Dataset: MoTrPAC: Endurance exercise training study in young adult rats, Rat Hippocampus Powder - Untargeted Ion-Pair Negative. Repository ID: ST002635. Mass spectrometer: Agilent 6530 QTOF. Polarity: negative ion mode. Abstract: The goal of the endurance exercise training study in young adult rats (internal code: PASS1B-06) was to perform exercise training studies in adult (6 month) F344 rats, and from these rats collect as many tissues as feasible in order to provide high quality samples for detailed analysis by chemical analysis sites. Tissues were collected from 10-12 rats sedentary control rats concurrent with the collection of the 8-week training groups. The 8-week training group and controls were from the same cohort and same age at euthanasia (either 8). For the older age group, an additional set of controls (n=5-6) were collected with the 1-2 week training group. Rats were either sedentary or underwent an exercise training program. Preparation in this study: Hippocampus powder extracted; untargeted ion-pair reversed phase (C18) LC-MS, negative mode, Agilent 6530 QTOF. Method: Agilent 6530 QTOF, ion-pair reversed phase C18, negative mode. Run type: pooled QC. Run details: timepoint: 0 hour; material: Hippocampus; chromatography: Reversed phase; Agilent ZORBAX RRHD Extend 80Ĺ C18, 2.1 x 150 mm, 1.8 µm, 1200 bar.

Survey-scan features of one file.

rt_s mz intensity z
360 728.795 1.1e3 -
360 962.692 1.0e3 -
360 216.927 8.9e2 -
361 750.776 1.9e3 -
361 434.863 1.8e3 -
361 864.719 1.8e3 -
361 766.741 1.5e3 -
361 611.144 1.3e3 -
361 848.752 9.8e2 -
361 984.677 9.7e2 -
361 870.734 9.0e2 -
362 458.009 3.1e3 -
362 132.901 2.9e3 -
362 456.011 2.7e3 1
362 652.799 2.3e3 -
362 772.756 1.9e3 -
362 668.762 1.1e3 -
362 554.823 9.4e2 -
363 436.943 1.4e3 -
364 399.948 1.9e3 -
364 401.947 1.7e3 -
365 99.926 9.7e2 -
369 153.868 1.9e3 -
369 155.866 1.1e3 -
371 957.969 3.5e3 1
371 92.928 1.0e3 -
373 956.975 2.1e3 -
373 146.867 9.2e2 -
381 537.079 1.0e3 -
385 307.035 2.2e3 -
385 422.058 1.2e3 -
386 406.318 1.5e3 -
387 531.063 3.1e3 1
387 425.066 2.2e3 -
387 346.989 2.1e3 -
387 459.004 1.8e3 -
387 313.051 1.6e3 -
387 437.022 1.1e3 -
387 507.068 9.3e2 -
388 201.038 3.4e3 -
388 389.038 3.3e3 -
388 501.050 2.7e3 -
388 359.027 1.6e3 -
388 277.025 1.4e3 -
388 534.070 1.3e3 -
388 613.064 1.2e3 -
388 643.076 1.1e3 -
388 571.018 1.0e3 -
388 477.055 1.0e3 -
388 513.028 9.5e2 -
388 128.035 9.3e2 -
389 411.020 1.8e3 -
389 471.040 1.8e3 -
389 448.980 1.7e3 -
389 441.031 1.6e3 -
389 426.992 1.3e3 -
389 589.018 1.2e3 -
389 247.013 1.2e3 -
389 447.049 1.1e3 -
389 553.044 1.1e3 -
389 329.017 1.1e3 -
389 539.004 1.0e3 -
389 365.043 9.9e2 -
389 532.980 9.3e2 -
389 316.979 8.9e2 -
390 204.964 1.3e3 -
390 368.971 1.2e3 -
390 523.034 9.1e2 -
390 506.006 8.7e2 -
391 535.010 2.0e3 -
391 528.994 1.1e3 -
391 610.994 1.0e3 -
391 526.959 8.8e2 -
392 493.023 1.2e3 -
392 287.052 9.0e2 -
393 234.976 1.5e3 -
393 456.998 8.9e2 -
394 381.011 1.7e3 -
394 346.296 1.4e3 -
394 540.971 1.4e3 -
395 99.926 1.5e3 -
395 236.971 9.9e2 -
395 598.964 9.5e2 -
395 604.973 9.4e2 -
396 474.969 1.6e3 -
396 587.007 1.6e3 -
396 398.982 1.2e3 -
396 553.079 9.9e2 -
396 504.956 9.1e2 -
397 92.928 2.1e3 -
397 146.983 1.8e3 -
397 491.113 1.3e3 -
397 416.981 1.3e3 -
397 531.096 1.1e3 -
397 527.071 1.1e3 -
397 622.972 1.0e3 -
397 686.987 9.3e2 -
398 525.080 2.3e3 -
398 429.153 1.9e3 -
398 285.086 1.8e3 -
398 587.141 1.8e3 -
398 205.077 1.7e3 -
398 449.090 1.7e3 -
398 567.067 1.5e3 -
398 543.047 1.3e3 -
398 387.027 1.3e3 -
398 522.963 1.3e3 -
398 545.040 1.2e3 -
398 1052.948 1.1e3 -
398 505.140 1.1e3 -
398 623.029 1.1e3 -
398 531.086 1.1e3 -
398 367.089 9.0e2 -
399 480.984 2.1e3 -
399 117.929 2.0e3 -
399 463.010 1.8e3 -
399 589.137 1.7e3 -
399 265.043 1.7e3 -
399 649.069 1.3e3 -
399 555.087 1.2e3 -
399 473.084 1.1e3 -
399 461.047 1.1e3 -
399 519.061 1.0e3 -
399 507.135 1.0e3 -
400 361.072 2.8e3 -
400 440.968 1.3e3 -
400 569.061 9.3e2 -
401 1037.932 2.1e3 1
401 469.028 2.1e3 -
401 379.043 1.6e3 -
401 482.981 1.1e3 -
402 381.009 2.3e3 -
403 434.956 1.5e3 -
403 603.000 1.2e3 -
403 520.996 1.1e3 -
403 453.016 8.9e2 -
404 438.996 2.4e3 -
404 596.984 1.7e3 -
404 390.932 1.3e3 -
404 78.960 1.1e3 -
404 464.053 1.0e3 -
404 576.931 9.8e2 -
404 508.966 9.6e2 -
405 365.003 3.7e3 -
405 494.045 1.9e3 -
405 566.958 1.8e3 -
405 484.961 1.5e3 -
405 648.958 1.1e3 -
405 638.971 9.6e2 -
405 616.957 9.4e2 -
406 537.014 3.3e3 -
406 472.063 3.2e3 -
406 386.986 2.2e3 -
406 356.996 1.7e3 -
406 490.965 1.4e3 -
406 678.949 1.2e3 -
406 404.036 1.2e3 -
406 678.982 1.2e3 -
406 552.986 1.0e3 -
406 516.023 9.6e2 -
407 350.978 3.5e3 -
407 514.983 2.8e3 -
407 432.981 2.4e3 -
407 270.931 1.6e3 -
407 556.971 1.2e3 -
407 472.933 1.1e3 -
407 476.140 1.0e3 -
408 559.002 3.0e3 -
408 395.005 2.5e3 -
408 103.040 2.0e3 -
408 297.036 1.7e3 -
408 477.008 1.4e3 -
408 376.978 1.2e3 -
408 524.976 1.0e3 -
408 387.057 9.5e2 -
408 752.997 8.9e2 -
409 401.020 1.8e3 -
409 425.034 1.6e3 -
409 467.023 1.5e3 -
409 426.078 1.4e3 -
409 549.029 1.3e3 -
409 507.037 1.2e3 -
409 483.024 1.2e3 -
409 445.048 1.2e3 -
409 516.032 9.0e2 -
410 549.021 1.4e3 -
410 464.989 1.1e3 -
410 511.047 9.7e2 -
412 382.988 1.2e3 -
412 385.023 1.2e3 -
412 522.054 9.7e2 -
412 530.072 9.2e2 -
413 180.842 3.4e3 -
413 115.921 2.3e3 -
413 1001.919 2.2e3 1
413 300.048 2.1e3 -
413 100.934 1.6e3 -
413 182.826 1.6e3 -
413 410.062 1.6e3 -
413 478.090 1.6e3 -
413 657.126 1.3e3 -
414 132.924 3.2e3 -
414 635.141 2.7e3 1
414 404.042 2.7e3 -
414 607.133 2.5e3 -
414 629.114 2.2e3 -
414 486.044 2.1e3 -
414 163.897 1.7e3 -
414 480.020 1.6e3 -
414 500.074 1.4e3 -
414 508.027 1.4e3 -
414 651.100 1.3e3 -
414 562.023 9.7e2 -
415 328.058 2.9e3 -
415 382.052 1.9e3 -
415 999.920 1.7e3 -
415 166.018 1.7e3 -
415 426.031 1.4e3 -
415 432.044 1.2e3 -
416 165.895 2.0e3 -
418 670.975 9.8e2 -
420 658.935 1.1e3 -
420 700.920 1.1e3 -
421 499.985 9.6e2 -
422 574.959 1.0e3 -
422 442.971 1.0e3 -
423 518.953 1.2e3 -
424 506.003 1.1e3 -
424 476.141 8.8e2 -
425 616.920 1.2e3 -
425 434.949 1.2e3 -
425 638.972 1.2e3 -
425 490.155 1.0e3 -
425 236.970 9.9e2 -
425 698.935 9.1e2 -
426 580.986 2.9e3 -
426 482.980 1.7e3 -
426 675.023 9.6e2 -
426 564.969 9.5e2 -
427 440.967 1.8e3 -
427 540.974 1.7e3 1
427 600.951 1.4e3 -
427 716.933 1.1e3 -
427 538.997 1.1e3 -
428 598.958 2.9e3 -
428 456.995 1.3e3 -
428 588.005 1.3e3 -
428 593.019 1.2e3 -
428 682.950 1.0e3 -
428 660.940 8.8e2 -
429 516.954 2.4e3 1
429 416.980 1.4e3 -
429 627.019 1.1e3 -
429 722.950 1.1e3 -
430 516.956 2.2e3 -
430 119.947 2.1e3 -
430 215.921 1.0e3 -
430 880.029 9.2e2 -
431 782.061 2.7e3 -
431 924.073 1.3e3 -
431 892.119 1.3e3 -
431 902.094 1.0e3 -
431 121.945 9.5e2 -
432 725.098 3.3e3 -
432 468.130 2.5e3 -
432 1015.642 2.4e3 2
432 698.079 2.2e3 -
432 576.031 2.1e3 -
432 800.026 1.5e3 -
432 826.109 1.5e3 -
432 612.070 1.4e3 -
432 759.982 1.3e3 -
432 820.090 1.3e3 -
432 963.157 1.1e3 -
432 392.966 1.1e3 -
432 985.136 1.0e3 -
432 603.045 9.7e2 -
432 829.082 9.6e2 -
432 700.076 9.4e2 -
433 802.030 3.3e3 1
433 662.604 3.3e3 -
433 638.023 2.5e3 -
433 722.059 2.0e3 -
433 612.571 1.7e3 -
433 651.132 1.6e3 -
433 766.087 1.6e3 -
433 178.019 1.6e3 -
433 842.073 1.6e3 1
433 804.044 1.5e3 -
433 954.616 1.4e3 2
433 578.026 1.1e3 -
433 611.145 1.0e3 -
433 841.985 9.5e2 -
434 808.045 1.7e3 -
435 664.963 1.4e3 -
435 582.962 1.1e3 -
436 546.991 1.9e3 -
437 600.954 1.2e3 -
437 698.934 1.1e3 -
438 662.990 2.0e3 -
438 398.982 2.0e3 -
438 1007.138 1.5e3 1
438 985.151 1.2e3 1
438 525.945 1.1e3 -
438 484.973 8.8e2 -
439 983.993 1.2e3 -
439 219.977 1.2e3 -
439 426.027 1.1e3 -
439 686.975 1.1e3 -
440 501.958 9.7e2 -
441 322.045 1.4e3 -
441 520.974 9.6e2 -
442 404.047 1.1e3 -
443 680.962 1.7e3 -
443 564.985 1.3e3 -
443 627.014 1.2e3 -
443 607.956 1.0e3 -
444 622.974 2.0e3 -
444 710.995 1.7e3 -
444 664.964 1.6e3 -
444 474.967 1.4e3 -
444 640.948 1.2e3 -
444 722.949 1.2e3 -
444 524.968 1.1e3 -
444 434.955 1.1e3 -
444 316.979 1.1e3 -
444 683.936 9.1e2 -
445 511.017 2.4e3 -
445 545.014 1.9e3 -
445 429.014 1.7e3 -
445 589.978 1.2e3 -
445 576.940 1.1e3 -
445 740.946 9.4e2 -
445 674.942 9.3e2 -
445 465.988 9.2e2 -
445 602.969 9.0e2 -
446 498.983 3.3e3 -
446 217.003 3.1e3 -
446 546.989 2.2e3 -
446 340.994 2.1e3 -
446 507.977 1.8e3 -
446 143.991 1.7e3 -
446 538.999 1.6e3 -
446 551.032 1.5e3 -
446 688.969 1.1e3 -
446 534.925 1.1e3 -
446 592.939 9.0e2 -
447 556.971 2.2e3 -
447 593.019 1.7e3 -
447 347.011 1.4e3 -
447 982.018 1.2e3 -
447 728.967 1.1e3 -
447 642.947 9.4e2 -
447 538.929 9.1e2 -
447 706.945 8.8e2 -
448 700.931 1.3e3 -
448 724.951 9.7e2 -
448 117.929 9.5e2 -
448 623.973 9.2e2 -
449 666.962 1.3e3 -
449 416.980 1.3e3 -
450 490.984 1.6e3 -
450 425.000 1.6e3 -
450 518.953 1.3e3 -
450 532.979 1.0e3 -
450 189.008 9.8e2 -
450 508.983 9.1e2 -
451 187.981 3.0e3 -
451 1051.947 2.2e3 -
451 507.003 1.9e3 -
451 131.945 1.8e3 -
451 103.004 1.7e3 -
451 513.019 1.4e3 -
451 442.975 1.3e3 -
451 476.138 1.2e3 -
451 134.895 1.2e3 -
451 550.990 1.1e3 -
451 400.976 1.0e3 -
452 466.989 2.3e3 -
452 548.990 2.3e3 -
452 476.103 1.2e3 -
452 115.997 1.1e3 -
452 565.972 1.1e3 -
452 618.923 1.1e3 -
453 350.109 2.8e3 -
453 572.991 1.7e3 -
453 432.113 1.6e3 -
453 590.980 1.1e3 -
454 524.974 1.7e3 -
454 578.998 1.4e3 -
454 435.086 1.1e3 -
454 526.969 1.1e3 -
454 654.991 1.1e3 -
454 614.965 9.4e2 -
455 579.007 1.2e3 -
456 483.962 8.8e2 -
457 522.971 2.5e3 -
457 372.171 2.4e3 -
457 669.005 1.9e3 -
457 686.974 1.1e3 -
